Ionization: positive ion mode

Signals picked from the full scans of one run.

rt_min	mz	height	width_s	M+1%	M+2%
11.65	313.278	8.1e0	3	-	-
11.66	185.991	1.1e1	4	-	-
11.67	101.011	1.1e1	3	-	-
11.67	142.964	7.1e0	3	-	-
11.68	113.965	4.4e1	4	-	-
11.68	144.989	1.5e1	3	-	-
11.69	158.965	4.6e1	56	-	-
11.69	130.981	1.8e1	3	-	-
11.69	102.095	9.8e0	4	-	-
11.70	154.991	2.4e1	6	-	-
11.70	112.970	1.2e1	5	-	-
11.70	130.010	8.2e0	5	-	-
11.70	236.940	7.1e0	3	-	-
11.71	279.241	4.8e1	4	-	-
11.71	112.520	2.0e1	4	-	-
11.71	100.012	1.3e1	12	-	-
11.71	101.962	7.8e0	4	-	-
11.71	102.015	6.1e0	5	-	-
11.72	115.965	2.3e1	5	-	-
11.72	110.526	7.6e0	4	-	-
11.73	139.991	4.6e1	22	-	-
11.73	100.511	4.3e1	11	-	-
11.74	338.279	2.6e1	5	-	-
11.74	102.088	8.4e0	3	-	-
11.75	579.298	3.8e1	5	-	-
11.75	143.961	3.7e1	5	-	-
11.75	651.236	1.4e1	5	-	-
11.75	366.379	1.5e1	8	-	-
11.77	143.965	4.0e1	12	-	-
11.78	111.522	3.4e1	34	-	-
11.78	139.988	3.4e1	5	-	-
11.78	280.245	1.7e1	3	-	-
11.78	159.971	1.6e1	6	-	-
11.79	184.991	3.5e1	5	-	-
11.79	241.890	2.4e1	15	-	-
11.79	775.439	7.7e0	6	-	-
11.81	128.957	2.1e1	5	-	-
11.81	284.907	7.1e0	3	-	-
11.83	182.982	3.4e1	9	-	-
11.83	178.983	6.1e0	4	-	-
11.84	140.996	2.1e1	8	-	-
11.84	245.887	6.1e0	5	-	-
11.85	113.966	5.2e1	77	-	-
11.85	165.991	1.4e1	10	-	-
11.85	114.972	1.0e1	6	-	-
11.86	109.521	7.1e0	3	-	-
11.87	496.343	4.5e1	3	-	-
11.87	159.963	9.1e0	5	-	-
11.88	143.961	3.2e1	10	-	-
11.88	498.396	7.1e0	5	-	-
11.88	108.962	7.1e0	4	-	-
11.89	184.989	3.9e1	21	-	-
11.90	158.004	1.4e1	6	-	-
11.90	159.972	9.1e0	4	-	-
11.90	102.133	8.1e0	5	-	-
11.91	100.013	1.9e1	10	-	-
11.91	201.010	1.5e1	9	-	-
11.92	101.509	9.7e0	9	-	-
11.93	145.959	1.9e1	8	-	-
11.93	158.009	1.3e1	3	-	-
11.94	101.073	1.8e1	5	-	-
11.94	284.929	9.1e0	6	-	-
11.94	586.454	8.1e0	4	-	-
11.94	438.378	8.1e0	3	-	-
11.95	110.525	7.1e0	7	-	-
11.96	102.094	1.2e1	7	-	-
11.96	102.034	6.1e0	7	-	-
11.97	572.447	5.1e1	3	-	-
11.97	140.956	1.3e1	7	-	-
11.98	241.888	2.7e1	6	-	-
11.98	128.956	2.2e1	10	-	-
11.98	313.903	9.1e0	8	-	-
12.00	186.964	3.1e1	5	-	-
12.00	115.969	3.1e1	10	-	-
12.01	112.521	2.4e1	4	-	-
12.01	533.364	2.3e1	3	-	-
12.01	117.965	1.2e1	7	-	-
12.01	137.969	1.0e1	8	-	-
12.02	498.406	4.6e1	6	31	-
12.02	467.366	4.5e1	5	-	-
12.02	107.068	8.1e0	5	-	-
12.02	128.953	1.9e1	12	-	-
12.02	243.897	1.4e1	6	-	-
12.03	322.302	3.2e1	5	-	-
12.03	223.995	1.7e1	18	-	-
12.03	101.010	8.1e0	7	-	-
12.04	441.377	4.0e1	6	-	-
12.07	415.307	3.3e1	6	-	-
12.07	142.987	1.3e1	5	-	-
12.07	417.257	1.0e1	3	-	-
12.08	124.963	6.2e0	10	-	-
12.08	115.966	2.6e1	6	12	-
12.08	201.009	1.6e1	5	-	-
12.08	437.353	1.1e1	7	-	-
12.09	371.279	3.1e1	5	-	-
12.10	182.988	2.3e1	4	-	-
12.10	102.094	8.0e0	4	-	-
12.12	140.995	2.4e1	3	-	-
12.12	349.300	2.1e1	6	-	-
12.13	143.962	3.7e1	4	-	-
12.13	111.521	3.5e1	4	-	-
12.13	165.994	1.2e1	4	-	-
12.13	436.293	9.1e0	4	-	-
12.13	415.309	3.7e1	3	-	-
12.13	125.966	1.0e1	4	-	-
12.14	241.890	3.4e1	7	-	-
12.14	112.963	1.2e1	4	-	-
12.15	349.296	3.7e1	5	-	-
12.15	101.505	8.1e0	4	-	-
12.16	371.287	2.8e1	7	22	-
12.16	113.017	2.6e1	22	-	-
12.18	101.069	1.5e1	9	-	-
12.18	245.884	1.1e1	4	-	-
12.18	101.969	6.4e0	4	-	-
12.19	184.987	3.7e1	4	-	-
12.19	155.000	2.1e1	5	-	-
12.19	394.350	2.1e1	2	-	-
12.19	145.955	1.7e1	3	-	-
12.19	313.905	9.1e0	5	-	-
12.19	140.999	2.4e1	6	-	-
12.19	327.258	1.6e1	4	-	-
12.20	532.382	2.2e1	4	-	-
12.22	117.961	1.3e1	9	-	-
12.23	241.891	3.1e1	7	-	-
12.23	243.890	1.9e1	5	-	-
12.23	165.985	1.7e1	6	-	-
12.23	101.511	9.1e0	4	-	-
12.24	130.965	1.5e1	5	-	-
12.24	258.901	1.0e1	8	-	-
12.24	137.974	1.0e1	5	-	-
12.24	111.985	8.0e0	4	-	-
12.24	108.962	7.1e0	2	-	-
12.25	459.332	1.1e1	3	-	-
12.25	100.016	1.1e1	6	-	-
12.25	101.077	1.0e1	4	-	-
12.25	394.363	8.1e0	8	-	-
12.25	256.925	8.1e0	6	-	-
12.26	111.521	3.9e1	6	-	-
12.26	100.964	7.0e0	5	-	-
12.28	124.964	7.2e0	3	-	-
12.29	335.270	1.3e1	3	-	-
12.30	196.002	6.5e0	3	-	-
12.32	140.956	1.3e1	5	-	-
12.32	201.008	1.2e1	5	-	-
12.32	102.130	9.1e0	3	-	-
12.34	115.969	3.1e1	27	-	-
12.34	125.966	1.2e1	3	-	-
12.35	130.968	1.3e1	4	-	-
12.35	165.989	1.3e1	3	-	-
12.35	337.280	7.1e0	4	-	-
12.35	313.916	7.1e0	6	-	-
12.35	241.889	3.0e1	7	-	-
12.35	102.094	1.2e1	5	-	-
12.35	101.511	1.1e1	4	-	-
12.36	158.002	9.1e0	5	-	-
12.36	101.008	8.1e0	5	-	-
12.39	101.072	1.6e1	6	-	-
12.40	110.019	3.8e1	75	-	-
12.42	186.972	3.0e1	4	-	-
12.42	100.012	1.8e1	12	-	-
12.42	201.014	1.6e1	3	-	-
12.42	144.987	1.3e1	6	-	-
12.42	117.961	1.1e1	5	-	-
12.42	185.986	7.3e0	4	-	-
12.44	140.959	1.3e1	5	-	-
12.44	605.447	7.1e0	3	-	-
12.45	154.975	1.9e1	5	-	-
12.46	335.259	2.3e1	6	-	-
12.46	101.967	8.1e0	5	-	-
12.48	128.954	1.8e1	16	-	-
12.49	159.968	1.0e1	6	-	-
12.50	113.019	1.9e1	5	-	-
12.50	158.002	1.3e1	5	-	-
12.50	495.399	7.1e0	4	-	-
12.51	102.095	8.1e0	3	-	-
12.51	482.413	6.2e0	3	-	-
12.52	184.989	3.9e1	8	-	-
12.52	556.443	1.8e1	8	-	-
12.52	101.071	1.2e1	6	-	-
12.52	125.971	9.1e0	5	-	-
12.53	243.889	2.7e1	3	-	-
12.55	517.366	1.3e1	6	-	-
12.56	156.981	1.4e1	4	-	-
12.57	111.522	3.4e1	12	-	-
12.57	512.420	2.5e1	10	-	-
12.57	145.958	2.1e1	4	-	-
12.57	128.952	1.8e1	4	-	-
12.57	165.988	1.7e1	3	-	-
12.58	340.363	2.0e1	5	-	-
12.58	279.162	1.8e1	4	-	-
12.60	101.964	6.1e0	6	-	-
12.61	143.963	4.4e1	36	-	-
12.61	243.889	1.8e1	7	-	-
12.61	167.988	8.1e0	5	-	-
12.62	241.888	3.6e1	6	-	-
12.62	182.978	3.5e1	3	-	-
12.62	424.369	9.1e0	3	-	-
12.63	158.967	3.1e1	6	-	-
12.63	473.347	2.5e1	4	-	-
12.63	556.444	1.2e1	4	-	-
